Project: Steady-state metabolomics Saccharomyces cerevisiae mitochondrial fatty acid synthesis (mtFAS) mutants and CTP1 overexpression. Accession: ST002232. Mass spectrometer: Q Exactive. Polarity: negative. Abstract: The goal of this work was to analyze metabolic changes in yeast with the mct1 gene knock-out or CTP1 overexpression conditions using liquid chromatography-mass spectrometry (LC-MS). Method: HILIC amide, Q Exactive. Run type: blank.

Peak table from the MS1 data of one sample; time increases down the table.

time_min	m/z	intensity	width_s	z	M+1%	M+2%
4.93	156.032	1.9e6	3	-	-	-
4.93	94.005	1.3e6	3	-	-	-
4.93	238.085	3.5e6	2	-	-	-
4.93	176.058	1.9e6	2	-	-	-
4.93	279.111	1.8e6	2	-	-	-
4.93	239.069	1.8e6	2	-	-	-
4.93	305.127	1.6e6	2	-	-	-
4.93	293.127	1.4e6	1	-	-	-
4.93	277.095	1.4e6	2	-	-	-
4.93	215.058	1.3e6	2	-	-	-
4.93	209.058	1.3e6	7	-	-	-
4.93	303.111	1.2e6	1	-	-	-
4.93	133.056	1.2e6	3	-	-	-
4.93	145.040	9.8e5	3	-	-	-
4.93	118.045	9.7e5	2	-	-	-
4.94	117.021	5.2e6	2	-	-	-
4.94	223.074	5.2e6	2	1	10	-
4.94	141.021	4.5e6	2	-	-	-
4.94	132.021	4.2e6	2	-	-	-
4.94	108.040	3.6e6	2	-	-	-
4.94	144.044	3.5e6	2	-	-	-
4.94	102.010	3.1e6	3	-	-	-
4.94	185.047	3.1e6	3	-	-	-
4.94	197.058	2.7e6	2	-	-	-
4.94	118.005	2.7e6	4	-	-	-
4.94	186.042	2.6e6	2	-	-	-
4.94	227.069	2.6e6	2	-	-	-
4.94	133.016	2.2e6	3	-	-	-
4.94	124.015	2.2e6	3	-	-	-
4.94	221.058	1.7e6	2	-	-	-
4.94	180.032	1.5e6	2	-	-	-
4.94	214.093	1.5e6	2	-	-	-
4.94	114.010	1.5e6	2	-	-	-
4.94	106.005	1.3e6	3	-	-	-
4.94	134.000	1.1e6	3	-	-	-
4.94	180.042	9.9e5	2	-	-	-
4.94	121.056	1.6e6	3	-	-	-
4.94	123.031	1.4e6	3	-	-	-
4.94	92.014	1.3e6	4	-	-	-
4.94	106.045	6.3e6	2	-	-	-
4.94	108.021	4.9e6	2	-	-	-
4.94	97.005	2.2e6	3	-	-	-
4.94	77.014	2.0e6	3	-	-	-
4.94	91.033	1.9e6	3	-	-	-
4.95	198.042	1.7e6	4	-	-	-
4.95	142.016	1.3e6	3	-	-	-
4.95	157.016	1.1e6	3	-	-	-
4.95	144.032	9.7e5	4	-	-	-
4.95	134.047	9.7e5	4	-	-	-
4.97	119.025	6.3e6	1	-	-	-
4.97	120.021	6.2e6	1	-	-	-
4.97	82.030	5.2e6	3	-	-	-
4.97	182.047	5.1e6	1	-	-	-
4.97	82.041	5.0e6	1	-	-	-
4.97	99.020	3.8e6	1	-	-	-
4.97	132.040	3.5e6	1	-	-	-
4.97	144.020	2.3e6	1	-	-	-
4.97	146.047	2.2e6	1	-	-	-
4.97	129.034	1.8e6	4	-	-	-
4.97	250.084	1.7e6	4	-	-	-
4.97	103.031	1.3e6	1	-	-	-
4.97	158.060	1.1e6	1	-	-	-
4.97	106.046	5.8e6	2	-	-	-
4.97	95.062	1.0e6	2	-	-	-
4.99	82.041	4.4e6	2	-	-	-
5.00	238.085	3.4e6	3	-	-	-
5.00	134.895	1.7e6	2	-	-	-
5.00	103.018	1.4e6	2	-	-	-
5.00	114.010	1.3e6	3	-	-	-
5.00	112.986	1.3e6	2	-	-	-
5.01	141.021	4.1e6	2	-	-	-
5.01	132.040	3.1e6	2	1	16	-
5.01	97.005	2.2e6	3	-	-	-
5.02	117.021	5.4e6	2	-	-	-
5.02	121.028	3.6e6	3	-	-	-
5.02	118.005	2.9e6	1	-	-	-
5.02	102.010	2.7e6	2	-	-	-
5.02	145.016	2.5e6	3	-	-	-
5.02	124.015	2.5e6	2	-	-	-
5.02	80.002	1.2e6	2	-	-	-
5.03	255.233	2.1e6	2	-	-	-
5.04	82.030	5.4e6	1	-	-	-
5.05	106.038	5.1e6	2	-	-	-
5.05	82.041	4.7e6	3	-	-	-
5.05	106.037	2.4e6	1	-	-	-
5.05	117.021	5.0e6	2	-	-	-
5.05	108.021	4.4e6	2	-	-	-
5.05	146.047	2.7e6	2	-	-	-
5.05	97.005	2.5e6	2	-	-	-
5.05	124.015	2.3e6	2	-	-	-
5.05	103.018	1.4e6	2	-	-	-
5.05	106.047	1.4e6	2	-	-	-
5.05	134.040	1.3e6	2	-	-	-
5.05	176.066	9.3e5	2	-	-	-
5.05	159.031	6.6e6	1	-	-	-
5.05	158.047	6.6e6	1	-	-	-
5.05	143.036	6.3e6	2	1	8	16
5.05	182.047	6.0e6	2	1	11	-
5.05	211.074	5.8e6	2	-	-	-
5.05	170.047	5.7e6	1	-	-	-
